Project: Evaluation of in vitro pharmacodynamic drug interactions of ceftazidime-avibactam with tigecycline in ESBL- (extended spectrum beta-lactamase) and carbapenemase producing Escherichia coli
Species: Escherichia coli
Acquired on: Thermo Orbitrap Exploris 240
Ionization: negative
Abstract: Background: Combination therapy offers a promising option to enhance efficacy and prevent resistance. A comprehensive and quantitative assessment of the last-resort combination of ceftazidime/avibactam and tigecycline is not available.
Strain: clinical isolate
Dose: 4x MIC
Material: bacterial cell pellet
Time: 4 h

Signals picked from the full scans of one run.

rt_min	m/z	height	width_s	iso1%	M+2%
1.56	185.058	1.2e5	12	-	-
1.56	217.073	8.9e4	14	-	-
1.57	145.052	1.6e6	2	-	-
1.57	201.000	5.4e5	2	-	-
1.57	763.512	3.4e5	3	-	-
1.57	735.482	3.4e5	2	40	-
1.57	273.135	3.3e5	3	-	-
1.57	285.134	2.9e5	3	-	-
1.57	107.038	2.3e5	2	-	-
1.57	327.164	2.1e5	2	-	-
1.57	391.226	2.0e5	2	-	-
1.57	158.127	9.7e4	4	-	-
1.58	209.155	2.0e6	4	12	-
1.58	112.986	2.0e6	2	-	-
1.58	269.140	1.6e6	2	-	-
1.58	459.206	9.4e5	3	-	-
1.58	728.523	9.4e5	3	46	-
1.58	700.490	4.3e5	3	55	-
1.58	79.391	4.3e5	3	-	-
1.58	104.026	3.8e5	5	-	-
1.58	267.091	3.5e5	3	-	-
1.58	211.134	2.4e5	3	-	-
1.58	241.145	2.3e5	12	-	-
1.58	239.970	2.1e5	3	-	-
1.58	499.237	2.1e5	2	-	-
1.58	183.139	1.8e5	4	-	-
1.58	199.134	1.8e5	13	-	-
1.58	101.024	1.6e5	4	-	-
1.58	237.113	1.5e5	4	-	-
1.58	68.025	1.3e5	4	-	-
1.59	660.461	1.9e6	2	49	-
1.59	116.935	1.8e6	2	-	-
1.59	85.030	1.4e6	2	-	-
1.59	173.118	1.4e6	3	-	-
1.59	196.972	1.3e6	2	-	-
1.59	447.768	1.3e6	2	54	-
1.59	130.931	1.2e6	2	-	-
1.59	277.123	1.1e6	2	-	-
1.59	125.900	1.1e6	3	-	-
1.59	187.134	1.0e6	2	-	-
1.59	181.018	1.0e6	2	-	-
1.59	205.867	9.5e5	2	-	-
1.59	203.869	9.5e5	2	-	-
1.59	206.960	9.4e5	2	-	-
1.59	434.254	9.3e5	2	-	-
1.59	163.040	9.3e5	2	-	-
1.59	149.945	9.2e5	2	-	-
1.59	495.273	8.0e5	2	-	-
1.59	216.994	8.0e5	2	-	-
1.59	351.185	7.8e5	2	-	-
1.59	266.074	7.7e5	2	-	-
1.59	691.510	7.6e5	2	34	-
1.59	183.103	7.5e5	2	-	-
1.59	125.899	7.2e5	3	-	-
1.59	207.012	7.1e5	4	-	-
1.59	377.164	7.0e5	2	-	-
1.59	227.129	6.9e5	2	-	-
1.59	103.957	6.5e5	2	-	-
1.59	157.087	6.4e5	4	-	-
1.59	251.059	5.9e5	2	-	-
1.59	169.087	5.7e5	2	-	-
1.59	228.161	5.6e5	2	-	-
1.59	409.237	5.5e5	2	-	-
1.59	419.737	4.7e5	4	-	-
1.59	427.752	4.6e5	2	77	-
1.59	130.059	4.5e5	4	-	-
1.59	201.150	4.5e5	3	-	-
1.59	634.446	4.4e5	3	-	-
1.59	127.897	4.2e5	4	-	-
1.59	674.476	3.8e5	2	-	-
1.59	285.905	3.6e5	2	-	-
1.59	257.140	3.4e5	3	-	-
1.59	163.077	3.2e5	2	-	-
1.59	241.031	3.2e5	2	-	-
1.59	229.145	3.1e5	3	-	-
1.59	840.478	3.1e5	2	-	-
1.59	187.098	3.0e5	4	-	-
1.59	730.539	3.0e5	3	-	-
1.59	201.113	3.0e5	4	-	-
1.59	127.077	2.9e5	2	-	-
1.59	76.611	2.9e5	2	-	-
1.59	213.113	2.6e5	2	-	-
1.59	440.760	2.6e5	2	-	-
1.59	856.510	2.6e5	2	-	-
1.59	171.958	2.5e5	3	-	-
1.59	356.104	2.3e5	2	-	-
1.59	243.160	2.3e5	2	-	-
1.59	203.940	2.3e5	2	-	-
1.59	275.011	2.3e5	2	-	-
1.59	872.531	2.3e5	2	-	-
1.59	215.129	2.2e5	4	-	-
1.59	406.729	2.2e5	2	-	-
1.59	676.491	2.1e5	2	-	-
1.59	233.985	2.1e5	3	-	-
1.59	205.087	2.1e5	2	-	-
1.59	211.098	2.0e5	2	-	-
1.59	245.140	2.0e5	4	-	-
1.59	199.098	1.9e5	2	-	-
1.59	217.145	1.8e5	2	-	-
1.59	215.093	1.6e5	2	-	-
1.59	321.101	1.6e5	2	-	-
1.59	379.217	1.6e5	2	-	-
1.59	225.150	1.5e5	4	-	-
1.59	329.234	1.5e5	3	-	-
1.59	632.429	1.3e5	2	-	-
1.59	740.523	1.3e5	2	-	-
1.59	285.207	9.7e4	5	-	-
1.61	310.733	2.0e6	2	-	-
1.61	303.766	1.5e6	2	-	-
1.61	225.796	1.2e6	3	-	-
1.61	464.279	1.1e6	4	-	-
1.61	316.727	9.9e5	2	-	-
1.61	216.830	9.8e5	2	-	-
1.61	301.768	8.3e5	2	-	-
1.61	236.879	6.9e5	2	-	-
1.61	305.764	6.8e5	2	-	-
1.61	238.878	6.1e5	2	-	-
1.61	227.794	3.2e5	3	-	-
1.61	169.098	3.0e5	2	-	-
1.61	233.093	2.4e5	3	-	-
1.61	476.279	1.9e5	3	-	-
1.61	218.828	1.8e5	2	-	-
1.61	143.071	1.8e5	6	-	-
1.61	227.984	1.1e5	3	-	-
1.62	101.061	1.5e6	23	5	-
1.62	61.988	1.5e6	4	-	-
1.62	241.083	5.7e5	2	-	-
1.62	214.145	1.4e5	3	-	-
1.63	87.045	5.2e5	18	-	-
1.63	158.871	1.4e5	6	-	-
1.63	584.272	1.1e5	8	-	-
1.64	136.892	1.3e5	19	-	-
1.64	199.007	1.1e5	4	-	-
1.64	412.319	8.7e4	6	-	-
1.65	424.248	7.4e5	8	20	-
1.65	163.908	1.7e5	4	-	-
1.66	249.136	1.7e6	3	11	-
1.66	66.010	2.4e5	3	-	-
1.66	93.035	1.5e5	3	-	-
1.67	134.895	4.1e5	14	-	-
1.67	90.010	1.7e5	4	-	-
1.67	121.030	1.2e5	18	-	-
1.69	163.040	6.9e5	5	-	-
1.69	116.026	1.3e5	6	-	-
1.69	81.046	9.5e4	6	-	-
1.70	186.114	2.8e5	5	-	-
1.71	112.017	3.0e5	3	-	-
1.71	245.029	2.7e5	2	-	-
1.71	133.992	1.6e5	4	-	-
1.71	193.023	1.3e5	4	-	-
1.71	261.003	1.0e5	2	-	-
1.72	107.036	5.9e5	4	-	-
1.72	145.052	5.8e5	4	-	-
1.72	130.041	4.2e5	4	-	-
1.72	131.036	3.2e5	2	-	-
1.72	159.068	2.3e5	2	-	-
1.72	147.068	2.0e5	2	-	-
1.72	146.073	1.3e5	4	-	-
1.72	144.057	1.2e5	8	-	-
1.72	149.047	1.1e5	6	-	-
1.72	161.083	1.1e5	4	-	-
1.72	121.041	9.7e4	6	-	-
1.72	165.020	8.4e4	6	-	-
1.72	208.919	8.2e4	4	-	-
1.72	188.952	8.0e4	4	-	-
1.73	171.832	3.4e5	63	-	-
1.74	167.837	9.4e5	18	-	-
1.74	169.834	8.6e5	62	-	-
1.75	132.868	7.6e5	11	-	-
1.75	134.866	2.8e5	100	-	-
1.75	160.936	8.6e4	28	-	-
1.76	180.034	2.9e5	4	-	-
1.78	65.015	1.4e6	11	-	-
1.78	141.017	1.2e6	13	-	-
1.79	155.874	2.6e5	4	-	-
1.81	173.829	1.3e5	61	-	-
1.81	181.018	7.7e4	4	-	-
1.84	145.052	2.9e5	3	-	-
1.84	107.036	2.8e5	7	-	-
1.84	107.045	2.2e5	3	-	-
1.84	132.057	2.2e5	4	-	-
1.84	130.041	1.7e5	4	-	-
1.84	66.010	1.6e5	3	-	-
1.84	233.105	1.4e5	5	-	-
1.84	65.999	1.3e5	7	-	-
1.84	148.052	1.2e5	3	-	-
1.84	131.036	1.2e5	4	-	-
1.84	147.068	1.2e5	3	-	-
1.84	105.046	1.1e5	3	-	-
1.84	90.010	1.1e5	5	-	-
1.84	122.036	1.0e5	3	-	-
1.84	136.052	9.9e4	3	-	-
1.84	163.908	9.9e4	2	-	-
1.84	121.052	9.8e4	6	-	-
1.84	116.026	9.6e4	4	-	-
1.84	138.067	9.0e4	4	-	-
1.84	144.057	8.3e4	4	-	-
1.84	134.073	7.5e4	3	-	-
1.85	166.051	8.6e4	7	-	-
1.87	171.012	2.8e5	4	-	-
1.87	271.166	1.7e5	8	-	-
1.87	334.162	7.5e4	6	-	-
1.88	132.868	9.2e5	8	-	-
1.88	263.044	2.5e5	4	11	31
1.88	136.863	2.2e5	19	-	-
1.88	232.925	1.3e5	61	-	-
1.88	267.092	1.2e5	6	-	-
1.88	290.063	1.0e5	4	-	-
1.88	227.068	9.7e4	4	-	-
1.88	130.944	7.8e4	8	-	-
1.89	203.035	8.3e5	4	11	-
1.89	202.027	1.5e5	4	-	-
1.89	100.934	1.2e5	7	-	-
1.89	328.169	8.0e4	46	-	-
1.90	134.865	5.2e5	78	-	-
1.91	146.966	3.1e5	10	-	-
1.93	253.217	7.7e5	106	-	-
1.93	60.018	1.1e5	9	-	-
1.94	167.837	8.7e5	4	-	-
1.94	342.240	3.9e5	8	23	-
1.94	405.236	1.9e5	9	20	-
1.94	329.153	1.6e5	48	-	-
1.95	378.217	2.9e5	8	18	32
1.97	210.932	9.8e4	41	-	-
1.97	286.912	9.2e4	56	-	-
1.98	141.017	1.3e6	21	-	-
1.98	65.015	7.2e5	9	-	-
1.98	208.935	2.3e5	54	-	-
1.98	171.068	2.2e5	2	-	-
1.98	186.079	1.5e5	2	-	-
1.98	254.221	1.2e5	109	-	-
1.98	198.079	1.1e5	2	-	-
1.98	194.974	8.6e4	3	-	-
1.99	147.012	8.3e4	6	-	-
2.00	99.009	9.1e4	7	-	-
2.02	136.863	1.9e5	3	-	-
2.02	107.036	1.5e5	9	-	-
2.02	145.052	1.3e5	8	-	-
2.02	107.045	1.3e5	3	-	-
2.03	171.068	1.7e5	3	-	-
2.03	132.057	1.3e5	3	-	-
2.03	159.068	1.3e5	3	-	-
2.03	186.079	1.1e5	3	-	-
2.03	163.063	1.1e5	3	-	-
2.03	198.079	8.9e4	3	-	-
2.03	173.083	8.4e4	8	-	-
2.08	293.055	2.1e5	5	10	35
2.08	320.074	2.0e5	6	13	-
2.08	136.863	1.9e5	10	-	-
2.08	257.078	9.4e4	5	-	-
2.09	167.837	8.8e5	16	-	-
2.12	61.018	2.1e6	4	-	-
2.14	143.072	1.3e5	11	9	-
2.14	248.080	9.1e4	12	-	-
2.15	61.018	2.0e6	4	-	-
2.15	354.204	1.7e5	7	19	-
2.15	180.924	1.6e5	53	-	-
2.15	417.200	1.6e5	7	21	-
2.16	124.992	3.0e5	4	-	-
2.16	376.165	2.3e5	35	-	-
2.16	390.181	1.6e5	8	-	-
2.16	194.856	9.8e4	61	-	-
2.19	141.017	1.3e6	15	-	-
2.19	165.023	8.0e4	7	-	-
2.22	132.868	7.5e5	31	-	-
2.22	136.863	1.7e5	4	-	-
2.22	172.830	9.8e4	47	-	-
2.22	378.162	8.7e4	30	-	-
2.23	126.953	2.4e5	4	-	-
2.24	115.040	1.7e6	4	5	-
2.24	83.025	1.2e6	6	-	-
2.24	65.015	1.0e6	7	-	-
2.24	109.041	4.6e5	3	-	-
2.24	91.030	3.6e5	5	-	-
2.24	145.052	3.1e5	3	-	-
2.24	107.036	3.0e5	3	-	-
2.24	132.057	2.6e5	3	-	-
2.24	124.052	2.5e5	5	-	-
2.24	130.041	2.1e5	3	-	-
2.24	92.025	1.8e5	5	-	-
2.24	133.052	1.6e5	3	-	-
2.24	120.057	1.6e5	3	-	-
2.24	118.041	1.5e5	3	-	-
2.24	157.052	1.5e5	3	-	-
2.24	131.036	1.5e5	3	-	-
2.24	171.068	1.4e5	6	-	-
2.24	159.068	1.4e5	3	-	-
2.24	163.063	1.3e5	3	-	-
2.24	65.999	1.3e5	3	-	-
2.24	186.079	1.2e5	3	-	-
2.24	123.057	1.2e5	3	-	-
2.24	82.030	1.2e5	5	-	-
2.24	105.046	1.2e5	3	-	-
2.24	121.030	1.2e5	37	-	-
2.24	148.052	1.0e5	3	-	-
2.24	121.052	1.0e5	3	-	-
2.24	136.052	9.4e4	3	-	-
2.24	122.036	9.3e4	3	-	-
2.24	110.036	9.2e4	5	-	-
2.24	147.068	8.8e4	3	-	-
2.24	138.067	8.3e4	5	-	-
2.24	150.067	8.0e4	4	-	-
2.24	66.010	7.7e4	3	-	-
2.26	203.940	9.5e4	16	-	-
2.29	73.030	9.9e5	4	-	-
2.32	134.895	2.4e5	31	-	-
2.32	136.863	1.8e5	4	-	-
2.33	134.047	6.3e5	8	7	-
2.33	197.043	1.3e5	9	-	-
2.33	231.946	7.9e4	7	-	-
2.34	131.072	4.3e5	9	8	-
2.36	65.015	5.2e5	3	-	-
2.37	243.172	2.3e5	10	13	-
2.39	83.025	7.8e5	13	-	-
2.39	107.036	2.2e5	4	-	-
2.39	145.052	1.9e5	3	-	-
2.39	132.057	1.6e5	8	-	-
2.39	107.045	1.4e5	5	-	-
2.39	130.041	1.3e5	3	-	-
2.39	159.068	9.8e4	6	-	-
2.39	133.052	9.0e4	9	-	-
2.39	148.052	7.6e4	3	-	-
2.41	309.170	7.9e4	12	-	-
2.42	136.863	1.7e5	6	-	-
2.43	302.066	5.4e5	7	12	31
2.43	329.085	2.1e5	7	11	-
2.44	167.837	7.0e5	8	-	-
2.44	326.111	3.0e5	7	13	-
2.44	266.090	1.1e5	7	-	-
2.45	73.030	1.1e6	9	-	-
2.45	82.954	7.1e5	5	-	-
2.45	84.951	2.3e5	6	-	-
2.47	192.053	1.1e5	7	-	-
2.48	65.015	4.4e5	4	-	-
2.53	145.052	1.3e5	3	-	-
2.55	133.992	7.6e5	7	4	4
2.55	136.863	1.7e5	10	-	-
2.57	73.030	1.1e6	3	-	-
2.59	61.018	2.1e6	7	-	-
2.60	121.030	1.4e5	18	-	-
2.61	167.837	6.5e5	12	-	-
2.61	170.833	1.7e5	50	-	-
2.61	168.836	1.2e5	51	-	-
2.62	194.906	2.5e5	66	-	-
2.63	141.017	1.3e6	19	-	-
2.63	73.030	1.1e6	7	-	-
2.63	236.953	7.8e4	55	-	-
2.64	83.025	1.0e6	13	-	-
2.64	65.015	8.2e5	9	-	-
2.64	109.041	3.7e5	5	-	-
2.64	145.052	2.5e5	3	-	-
2.64	107.036	2.4e5	5	-	-
2.64	124.052	2.3e5	4	-	-
2.64	132.057	2.3e5	4	-	-
2.64	107.045	1.9e5	4	-	-
2.64	92.026	1.7e5	4	-	-
2.64	120.057	1.6e5	3	-	-
2.64	130.041	1.4e5	4	-	-
2.64	157.052	1.3e5	4	-	-
2.64	118.041	1.2e5	6	-	-
2.64	133.052	1.2e5	5	-	-
2.64	163.063	1.2e5	5	-	-
2.64	186.079	1.1e5	6	-	-
2.64	159.068	1.1e5	3	-	-
2.64	148.052	9.7e4	4	-	-
2.64	131.036	9.7e4	6	-	-
2.64	123.057	8.9e4	3	-	-
2.64	121.052	8.8e4	4	-	-
2.64	105.046	8.4e4	3	-	-
2.64	136.052	7.6e4	4	-	-
2.65	94.995	2.0e5	7	-	-
2.67	135.031	1.3e6	4	-	-
2.67	202.109	1.1e5	7	-	-
2.70	132.868	7.3e5	6	-	-
2.71	136.863	1.6e5	8	-	-
2.73	121.030	6.1e5	4	-	-
2.74	65.015	7.0e5	4	-	-
2.74	376.165	3.2e5	10	18	30
2.75	107.036	2.5e5	2	-	-
2.75	145.052	1.9e5	2	-	-
2.75	107.045	1.5e5	4	-	-
2.75	92.025	1.5e5	4	-	-
2.75	132.057	1.3e5	4	-	-
2.75	131.036	1.1e5	3	-	-
2.75	130.041	1.1e5	4	-	-
2.75	90.010	1.0e5	2	-	-
2.75	157.052	1.0e5	5	-	-
2.75	65.999	9.8e4	4	-	-
2.75	66.010	9.4e4	3	-	-
2.75	133.052	9.2e4	2	-	-
2.75	159.068	8.9e4	4	-	-
2.75	122.036	7.5e4	2	-	-
2.76	243.062	1.6e6	8	10	1
2.76	186.079	9.5e4	6	-	-
2.78	121.030	7.0e5	6	-	-
2.78	340.188	6.8e5	9	16	-
2.78	403.184	4.0e5	9	19	-
2.78	379.101	1.7e5	7	17	-
2.78	217.034	1.4e5	11	-	-
2.78	136.028	1.1e5	9	-	-
